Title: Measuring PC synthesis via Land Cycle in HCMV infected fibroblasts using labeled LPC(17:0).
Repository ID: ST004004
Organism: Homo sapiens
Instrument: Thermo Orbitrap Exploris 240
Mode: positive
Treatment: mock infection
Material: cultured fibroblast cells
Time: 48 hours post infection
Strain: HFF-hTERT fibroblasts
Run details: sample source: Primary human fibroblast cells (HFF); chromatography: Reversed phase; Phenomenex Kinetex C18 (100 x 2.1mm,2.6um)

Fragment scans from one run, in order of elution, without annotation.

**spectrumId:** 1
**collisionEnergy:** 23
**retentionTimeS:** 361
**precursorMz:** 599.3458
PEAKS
148.8306;7
226.0676;6
264.2691;7
296.0750;6
314.0845;99
315.0877;9
448.2104;6
590.3365;29
590.8432;27
599.3451;100
END

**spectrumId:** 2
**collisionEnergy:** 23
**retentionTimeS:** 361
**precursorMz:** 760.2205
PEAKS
184.0733;100
299.0616;9
300.0611;6
301.0594;4
355.0703;4
417.0343;5
431.0873;5
505.1072;6
END

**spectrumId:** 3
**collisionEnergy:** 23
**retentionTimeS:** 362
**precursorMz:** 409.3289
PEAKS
409.1620;4
409.3286;100
END

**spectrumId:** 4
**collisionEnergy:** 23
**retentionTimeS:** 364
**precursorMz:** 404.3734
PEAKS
66.0009;94
111.9482;100
209.8262;86
312.0893;87
312.7052;92
END

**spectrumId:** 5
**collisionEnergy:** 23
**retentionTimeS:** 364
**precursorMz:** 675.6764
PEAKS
184.0732;100
185.0766;18
269.2372;4
302.7753;4
303.3048;7
306.1225;5
321.3152;17
338.3417;90
365.6637;4
447.9197;4
END

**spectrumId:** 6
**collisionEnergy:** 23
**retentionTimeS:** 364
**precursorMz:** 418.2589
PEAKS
91.0521;91
147.9702;92
297.1627;100
400.9715;91
END

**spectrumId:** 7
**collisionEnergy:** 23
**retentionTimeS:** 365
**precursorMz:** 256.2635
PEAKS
256.2633;100
END

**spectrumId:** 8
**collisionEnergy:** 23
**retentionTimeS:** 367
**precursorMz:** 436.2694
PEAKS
76.8752;83
161.0136;89
173.8727;100
229.1926;89
292.1179;91
411.0078;90
END

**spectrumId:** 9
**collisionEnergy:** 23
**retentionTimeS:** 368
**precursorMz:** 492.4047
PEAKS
58.8327;93
94.3351;71
95.7502;84
117.0475;71
154.9401;79
171.5438;100
215.4721;75
END

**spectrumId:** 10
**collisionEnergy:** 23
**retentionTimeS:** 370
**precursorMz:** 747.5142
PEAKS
184.0733;100
185.0769;8
END

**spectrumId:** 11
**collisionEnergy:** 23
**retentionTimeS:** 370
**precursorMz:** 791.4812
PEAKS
184.0733;25
185.0766;3
202.0891;1
605.5479;3
606.5530;14
773.5862;1
791.4803;100
END

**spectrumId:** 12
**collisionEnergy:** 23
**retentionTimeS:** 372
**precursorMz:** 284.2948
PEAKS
284.2947;100
END

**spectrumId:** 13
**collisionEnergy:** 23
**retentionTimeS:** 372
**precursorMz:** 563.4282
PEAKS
397.3311;1
563.4277;100
END

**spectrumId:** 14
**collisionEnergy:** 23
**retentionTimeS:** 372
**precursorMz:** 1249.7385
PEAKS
1249.7379;100
END

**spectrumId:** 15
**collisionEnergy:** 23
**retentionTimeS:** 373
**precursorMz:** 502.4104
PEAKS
56.9396;31
70.0708;26
73.0468;32
89.0599;36
167.0555;44
199.8540;30
201.0728;30
253.8764;31
281.0497;48
299.0619;100
315.2114;27
399.0015;35
403.4022;36
415.0376;36
END

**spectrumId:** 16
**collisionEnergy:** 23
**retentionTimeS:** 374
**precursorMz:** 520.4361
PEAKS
72.1069;24
114.1542;24
126.9558;27
131.1197;26
173.8854;25
202.0657;44
202.0891;49
394.4304;26
413.0264;26
415.7668;27
495.0498;25
520.4437;100
END

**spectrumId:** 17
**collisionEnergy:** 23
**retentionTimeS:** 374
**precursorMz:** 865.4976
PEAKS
184.0735;1
202.0892;1
509.2041;1
865.4958;100
END

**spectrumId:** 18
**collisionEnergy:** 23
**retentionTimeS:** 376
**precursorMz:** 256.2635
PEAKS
256.2633;100
END

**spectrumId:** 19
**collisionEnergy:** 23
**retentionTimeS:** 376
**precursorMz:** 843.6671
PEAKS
120.9661;5
133.0858;5
184.0733;5
277.2162;4
339.2893;8
385.2739;6
407.2554;13
447.2591;7
459.2481;46
505.2324;100
506.2362;6
559.3839;23
END

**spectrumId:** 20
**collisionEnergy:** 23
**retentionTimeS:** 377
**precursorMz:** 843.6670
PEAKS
120.9662;5
133.0860;6
177.1128;4
184.0732;26
339.2906;7
340.2925;6
407.2567;7
408.2592;11
447.2597;6
459.2478;39
460.2517;32
505.2319;85
506.2355;100
507.2401;6
559.3835;17
560.3860;26
827.6437;5
END

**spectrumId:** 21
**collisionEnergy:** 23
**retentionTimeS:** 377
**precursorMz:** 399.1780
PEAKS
57.0699;1
66.0824;1
81.0329;1
116.1069;2
128.1142;1
134.1175;2
144.0266;1
167.8252;1
184.0734;1
187.8967;1
193.7939;1
380.3520;1
381.3567;2
399.1776;100
END

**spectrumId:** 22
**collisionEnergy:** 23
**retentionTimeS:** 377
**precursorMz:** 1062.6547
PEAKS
900.5962;1
1062.6549;100
END

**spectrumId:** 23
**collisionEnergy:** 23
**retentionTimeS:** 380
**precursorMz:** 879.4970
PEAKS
286.9903;18
575.5002;1
879.4965;100
END

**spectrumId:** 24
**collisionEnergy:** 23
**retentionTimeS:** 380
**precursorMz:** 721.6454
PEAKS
184.0733;32
380.3173;2
721.6447;100
END

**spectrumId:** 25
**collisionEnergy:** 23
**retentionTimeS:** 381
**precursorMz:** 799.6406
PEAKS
87.0441;5
133.0861;9
177.1127;9
184.0733;100
185.0774;5
202.0889;5
277.2169;7
403.2324;18
515.3575;77
740.4932;10
782.6182;9
END

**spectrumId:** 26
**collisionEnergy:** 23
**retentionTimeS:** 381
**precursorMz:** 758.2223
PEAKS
124.1589;7
149.0451;14
154.1274;6
167.0554;10
171.9890;7
184.0733;100
202.0888;10
221.0846;11
225.0436;12
237.0092;6
239.0955;20
240.0959;9
281.0517;36
282.0522;20
295.1025;10
299.0619;63
300.0623;50
341.0186;12
355.0695;34
355.7014;7
356.0706;18
359.0294;19
360.0287;17
415.0362;24
416.0376;30
429.0881;52
430.0887;51
475.2604;8
503.1102;21
504.1081;44
574.4930;9
617.5149;20
618.5165;16
745.4973;7
END

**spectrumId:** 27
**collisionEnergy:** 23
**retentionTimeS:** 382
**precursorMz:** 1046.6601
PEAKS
884.6061;1
1046.6592;100
END

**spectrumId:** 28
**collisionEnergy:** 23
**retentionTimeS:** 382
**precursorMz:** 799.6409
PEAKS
184.0732;100
515.3559;5
516.3597;8
END

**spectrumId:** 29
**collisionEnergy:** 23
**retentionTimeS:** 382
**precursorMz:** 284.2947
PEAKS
284.2946;100
END

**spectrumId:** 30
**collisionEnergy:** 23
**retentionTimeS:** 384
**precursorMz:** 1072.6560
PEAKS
258.2432;1
378.7734;1
457.7290;1
491.8953;1
849.1749;1
910.6080;1
1054.6467;2
1072.6571;100
END

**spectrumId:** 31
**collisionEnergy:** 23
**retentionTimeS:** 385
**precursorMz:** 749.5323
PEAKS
184.0733;100
185.0769;12
END

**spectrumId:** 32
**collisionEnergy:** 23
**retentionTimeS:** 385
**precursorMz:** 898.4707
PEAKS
280.1445;29
310.1196;9
366.1813;100
454.2350;5
498.2588;4
825.3836;6
881.4445;18
END

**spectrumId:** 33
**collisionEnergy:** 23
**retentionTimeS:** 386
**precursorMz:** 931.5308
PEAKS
283.0189;53
286.9903;6
287.9949;3
649.5180;12
671.4999;34
689.5159;3
931.5241;100
END

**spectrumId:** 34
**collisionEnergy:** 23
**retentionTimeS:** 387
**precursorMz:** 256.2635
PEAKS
256.2631;100
END

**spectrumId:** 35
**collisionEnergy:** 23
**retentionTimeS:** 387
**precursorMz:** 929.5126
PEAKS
286.9903;21
929.5121;100
END

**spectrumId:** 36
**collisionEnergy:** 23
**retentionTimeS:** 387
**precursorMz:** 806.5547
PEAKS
184.0733;100
185.0770;4
738.5047;7
END

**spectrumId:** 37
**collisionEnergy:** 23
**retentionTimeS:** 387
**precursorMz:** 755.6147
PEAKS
81.0829;13
184.0733;77
185.0778;12
202.1294;11
207.9982;91
359.2068;67
471.3308;100
549.4883;35
594.6456;13
638.4501;13
697.5243;47
738.5875;12
END

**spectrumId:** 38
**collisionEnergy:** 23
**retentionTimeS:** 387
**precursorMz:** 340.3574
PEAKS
340.2942;5
340.3573;100
END

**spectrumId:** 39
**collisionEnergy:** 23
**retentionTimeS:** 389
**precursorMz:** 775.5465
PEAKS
184.0733;100
185.0768;10
339.2897;26
716.4373;5
END

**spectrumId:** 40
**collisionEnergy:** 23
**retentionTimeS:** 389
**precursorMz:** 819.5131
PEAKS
184.0732;2
463.2195;1
481.2308;1
751.5065;1
819.5119;100
END
